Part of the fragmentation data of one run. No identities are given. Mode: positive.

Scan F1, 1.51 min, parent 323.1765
113.069 (779); 120.083 (999); 129.103 (696); 166.090 (792); 216.894 (523); 243.038 (503); 251.913 (496); 264.041 (551); 287.915 (523); 297.898 (517)

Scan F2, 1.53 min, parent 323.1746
113.073 (387); 166.086 (999); 260.141 (428); 270.924 (346); 279.917 (263); 282.913 (295); 289.121 (406); 290.906 (295); 294.922 (254); 306.145 (342)

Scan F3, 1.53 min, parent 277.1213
120.081 (999); 131.977 (391); 152.955 (486); 170.970 (370); 178.042 (386); 180.946 (502); 183.913 (581); 194.909 (550); 212.947 (518); 248.942 (433)

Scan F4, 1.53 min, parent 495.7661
136.082 (389); 155.085 (999); 347.257 (373); 348.378 (410); 370.201 (697); 373.233 (410); 393.873 (443); 402.451 (427); 430.037 (373); 461.749 (383)

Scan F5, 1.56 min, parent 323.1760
113.075 (262); 120.082 (999); 129.103 (303); 188.982 (400); 206.108 (245); 207.877 (272); 210.018 (389); 243.116 (251); 263.885 (307); 267.902 (313)

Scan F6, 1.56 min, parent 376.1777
102.054 (999); 138.056 (999); 193.083 (812); 199.071 (749); 228.055 (705); 233.034 (705); 259.070 (696); 269.942 (669); 294.903 (945); 305.882 (696)

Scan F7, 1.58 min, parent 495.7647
127.089 (999); 252.137 (478); 363.679 (436); 367.881 (466); 370.703 (733); 383.067 (454); 419.235 (690); 425.001 (412); 443.341 (442); 472.285 (454)

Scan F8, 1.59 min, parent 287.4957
126.092 (341); 129.104 (999); 167.023 (336); 184.949 (368); 219.036 (350); 221.911 (345); 222.909 (364); 244.918 (456); 246.928 (520); 283.193 (345)

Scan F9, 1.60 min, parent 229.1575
107.055 (603); 110.072 (999); 113.958 (603); 116.071 (846); 129.073 (603); 136.944 (585); 138.140 (594); 147.041 (603); 163.022 (630); 178.920 (612)

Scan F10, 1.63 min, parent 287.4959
109.991 (657); 129.103 (999); 183.148 (631); 187.172 (614); 190.951 (622); 210.067 (614); 211.049 (675); 224.978 (639); 257.047 (666); 264.911 (762)

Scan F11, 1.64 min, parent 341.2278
110.072 (999); 185.130 (274); 240.179 (142); 253.166 (119); 263.183 (171); 276.170 (316); 319.727 (183); 320.220 (171); 332.715 (125); 341.225 (122)

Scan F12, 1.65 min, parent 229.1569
110.072 (999); 111.077 (190); 116.074 (203); 129.100 (213); 136.938 (195); 150.115 (190); 152.955 (190); 185.128 (268); 191.941 (195); 192.956 (177)

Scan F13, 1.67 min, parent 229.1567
93.072 (255); 105.032 (251); 110.072 (999); 129.075 (324); 139.095 (281); 155.925 (273); 158.971 (292); 169.912 (324); 194.905 (376); 200.948 (350)

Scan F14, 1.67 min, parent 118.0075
101.950 (999); 103.057 (999); 113.973 (639)

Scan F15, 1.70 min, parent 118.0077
101.179 (999)

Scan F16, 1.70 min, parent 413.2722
276.058 (418); 292.915 (451); 314.867 (463); 318.863 (469); 334.868 (711); 350.871 (649); 368.898 (705); 370.892 (999); 372.949 (440); 386.886 (451)

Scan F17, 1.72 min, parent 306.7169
113.074 (406); 121.086 (470); 147.111 (333); 215.142 (474); 230.936 (465); 235.117 (384); 263.911 (999); 264.909 (393); 283.153 (333); 288.216 (406)

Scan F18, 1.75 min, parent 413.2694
256.884 (557); 292.908 (494); 308.886 (419); 308.932 (419); 311.888 (431); 317.778 (500); 334.864 (827); 352.876 (999); 368.908 (419); 370.883 (867)

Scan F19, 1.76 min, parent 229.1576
110.073 (999); 116.073 (495); 124.920 (270); 151.045 (270); 153.099 (291); 163.905 (296); 165.936 (304); 170.964 (275); 185.133 (458); 196.924 (312)

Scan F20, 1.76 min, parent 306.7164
168.071 (387); 215.903 (466); 245.907 (387); 246.894 (486); 249.911 (424); 253.168 (853); 255.893 (439); 263.910 (999); 264.907 (434); 270.924 (455)

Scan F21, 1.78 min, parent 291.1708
129.104 (999); 130.104 (278); 143.134 (285); 174.902 (363); 211.138 (316); 220.080 (309); 222.929 (305); 243.932 (285); 255.177 (278); 286.906 (301)

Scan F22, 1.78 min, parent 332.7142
127.087 (560); 143.116 (699); 144.081 (950); 155.081 (999); 159.094 (788); 175.110 (617); 260.919 (950); 274.108 (601); 291.904 (991); 294.900 (707)

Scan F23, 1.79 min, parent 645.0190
357.169 (902); 465.481 (999); 466.233 (935); 500.843 (918); 507.309 (950); 513.789 (999); 516.241 (950); 525.238 (983); 525.872 (999); 564.084 (950)

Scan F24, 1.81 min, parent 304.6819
113.072 (619); 129.102 (999); 200.932 (505); 236.913 (494); 250.954 (548); 253.171 (700); 262.931 (516); 263.907 (679); 264.913 (592); 270.192 (532)

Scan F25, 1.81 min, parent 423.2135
126.061 (646); 127.037 (646); 129.105 (714); 155.086 (655); 290.901 (949); 336.892 (999); 344.411 (697); 358.969 (714); 365.191 (722); 403.662 (714)

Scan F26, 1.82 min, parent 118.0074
116.932 (999); 117.931 (287)

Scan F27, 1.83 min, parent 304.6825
129.108 (675); 193.100 (524); 213.080 (459); 215.138 (735); 253.164 (680); 263.904 (999); 264.909 (481); 269.178 (599); 270.201 (508); 281.919 (491)

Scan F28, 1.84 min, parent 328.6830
110.072 (999); 189.129 (621); 207.095 (613); 240.156 (630); 254.134 (579); 266.127 (739); 272.895 (638); 273.926 (638); 282.910 (856); 307.192 (588)

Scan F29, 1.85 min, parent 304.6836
95.062 (757); 113.072 (558); 129.099 (868); 152.057 (683); 165.104 (541); 236.113 (468); 242.920 (500); 248.945 (484); 253.164 (889); 263.908 (999)

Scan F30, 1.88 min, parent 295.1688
98.979 (379); 101.007 (373); 130.013 (456); 158.931 (390); 178.941 (379); 252.923 (746); 260.933 (434); 261.920 (670); 269.927 (593); 278.905 (999)

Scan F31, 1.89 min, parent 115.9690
80.883 (122); 97.991 (999); 110.974 (479); 115.966 (500)

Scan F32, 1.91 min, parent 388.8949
102.051 (468); 149.026 (619); 233.907 (493); 276.891 (550); 291.893 (613); 329.894 (892); 330.925 (999); 346.160 (506); 352.877 (822); 354.884 (746)

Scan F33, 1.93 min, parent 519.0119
158.964 (431); 234.139 (462); 277.117 (418); 395.489 (999); 405.058 (462); 410.883 (450); 451.498 (618); 454.785 (475); 473.333 (431); 507.509 (693)

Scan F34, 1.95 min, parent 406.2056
113.074 (999); 181.096 (658); 202.056 (465); 290.840 (453); 292.853 (484); 294.191 (670); 336.903 (434); 342.173 (434); 346.427 (465); 388.685 (478)

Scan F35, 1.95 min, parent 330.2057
110.071 (787); 118.002 (518); 129.100 (554); 191.954 (554); 224.901 (547); 240.007 (635); 241.916 (620); 254.913 (839); 263.914 (999); 320.882 (547)

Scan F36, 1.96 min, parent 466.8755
309.058 (462); 310.938 (493); 334.861 (618); 350.878 (487); 352.882 (999); 360.377 (450); 370.885 (874); 387.097 (437); 442.675 (437); 455.845 (481)

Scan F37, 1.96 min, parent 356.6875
181.101 (477); 230.929 (688); 275.870 (405); 278.926 (400); 303.191 (394); 305.099 (389); 311.361 (466); 316.870 (394); 329.891 (999); 331.221 (477)

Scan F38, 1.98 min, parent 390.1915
132.103 (999); 167.079 (733); 187.073 (612); 215.957 (642); 241.087 (587); 259.101 (702); 312.905 (636); 354.895 (818); 370.888 (878); 388.281 (520)

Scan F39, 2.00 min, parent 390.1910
102.059 (757); 115.093 (583); 215.943 (659); 231.100 (620); 267.040 (605); 290.063 (583); 305.886 (636); 312.921 (560); 369.888 (999); 370.903 (545)

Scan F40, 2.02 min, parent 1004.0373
695.729 (225); 699.367 (237); 749.677 (241); 777.653 (204); 792.855 (216); 840.090 (254); 875.645 (262); 944.003 (999); 945.018 (291); 947.006 (204)

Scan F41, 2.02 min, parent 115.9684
68.565 (999)

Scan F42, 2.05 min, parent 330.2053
109.995 (689); 110.074 (999); 129.019 (649); 166.928 (699); 263.904 (719); 271.885 (679); 273.913 (659); 274.889 (689); 290.903 (879); 309.902 (679)

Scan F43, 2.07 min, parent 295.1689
103.051 (485); 132.884 (528); 136.065 (601); 166.087 (659); 194.908 (550); 218.886 (615); 221.929 (521); 227.073 (521); 236.102 (536); 248.937 (999)

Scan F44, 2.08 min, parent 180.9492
96.938 (478); 100.973 (442); 101.001 (434); 116.935 (644); 124.975 (449); 134.944 (999); 135.941 (456); 136.103 (442); 138.939 (442); 148.983 (449)

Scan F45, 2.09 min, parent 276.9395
116.967 (244); 134.944 (999); 180.944 (321); 183.913 (339); 194.913 (314); 201.924 (310); 212.919 (551); 213.926 (496); 218.925 (244); 261.933 (259)

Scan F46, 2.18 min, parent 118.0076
97.960 (939); 100.957 (999)

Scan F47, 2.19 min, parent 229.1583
100.929 (446); 116.076 (486); 134.945 (709); 140.961 (479); 147.919 (486); 173.929 (472); 182.938 (999); 192.989 (466); 202.946 (547); 217.939 (533)

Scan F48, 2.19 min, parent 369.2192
127.089 (922); 217.117 (700); 251.137 (572); 260.742 (768); 281.832 (615); 286.142 (632); 297.987 (598); 321.396 (743); 341.236 (632); 359.252 (999)

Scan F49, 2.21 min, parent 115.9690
115.055 (999)

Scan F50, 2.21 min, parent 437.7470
155.083 (999); 157.087 (437); 191.039 (407); 315.957 (526); 323.394 (455); 331.388 (461); 343.853 (401); 374.342 (407); 380.231 (532); 393.388 (407)

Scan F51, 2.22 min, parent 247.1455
118.065 (805); 137.085 (354); 144.081 (509); 146.061 (999); 152.959 (325); 156.079 (369); 170.065 (597); 194.916 (490); 200.948 (761); 230.931 (320)

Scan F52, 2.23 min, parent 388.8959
149.024 (785); 195.072 (999); 251.916 (595); 259.094 (809); 273.080 (706); 278.923 (626); 292.909 (769); 332.388 (587); 341.867 (619); 359.068 (642)

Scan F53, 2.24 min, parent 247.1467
118.065 (631); 126.038 (443); 143.069 (237); 144.081 (211); 146.062 (999); 170.061 (250); 181.916 (245); 200.955 (221); 212.924 (466); 230.940 (258)

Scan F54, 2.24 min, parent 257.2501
133.984 (336); 183.920 (323); 198.926 (504); 203.925 (533); 213.924 (374); 218.092 (340); 218.940 (999); 219.940 (466); 234.087 (332); 236.947 (437)

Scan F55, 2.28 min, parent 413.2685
216.112 (576); 219.042 (621); 247.053 (567); 290.905 (603); 316.845 (801); 320.904 (945); 332.222 (585); 334.861 (972); 370.881 (999); 374.881 (648)

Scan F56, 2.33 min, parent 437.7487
155.084 (999); 172.107 (699); 252.139 (668); 321.892 (454); 325.376 (447); 360.712 (496); 376.007 (423); 376.845 (576); 380.228 (754); 402.922 (423)

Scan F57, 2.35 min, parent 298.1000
136.063 (999); 140.985 (288); 144.916 (312); 246.092 (395); 250.932 (329); 254.945 (288); 260.893 (288); 266.952 (337); 270.937 (325); 278.906 (329)

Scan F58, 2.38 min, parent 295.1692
94.915 (241); 96.924 (250); 107.049 (348); 120.084 (618); 134.941 (267); 136.075 (999); 165.056 (408); 182.084 (261); 260.891 (254); 269.922 (478)

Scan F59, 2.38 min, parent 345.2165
187.145 (999); 219.095 (425); 228.134 (522); 232.085 (442); 248.160 (603); 254.945 (448); 297.895 (517); 311.139 (431); 314.886 (413); 321.389 (482)

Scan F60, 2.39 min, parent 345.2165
129.105 (600); 136.074 (999); 147.119 (374); 153.105 (340); 187.145 (482); 250.031 (354); 251.910 (359); 269.923 (369); 296.104 (404); 302.886 (344)

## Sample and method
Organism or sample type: Homo sapiens
Acquired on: maXis
Study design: Longitudinal sputum samples from cystic fibrosis patients were profiled by untargeted LC-MS/MS to see how the sputum metabolome changes through pulmonary exacerbation, treatment and stable periods. The design also examines patient-to-patient variation, including one patient followed over several exacerbations.
Extract: ethyl acetate then methanol
Material: sputum
Method: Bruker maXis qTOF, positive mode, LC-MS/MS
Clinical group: cystic fibrosis
Dataset: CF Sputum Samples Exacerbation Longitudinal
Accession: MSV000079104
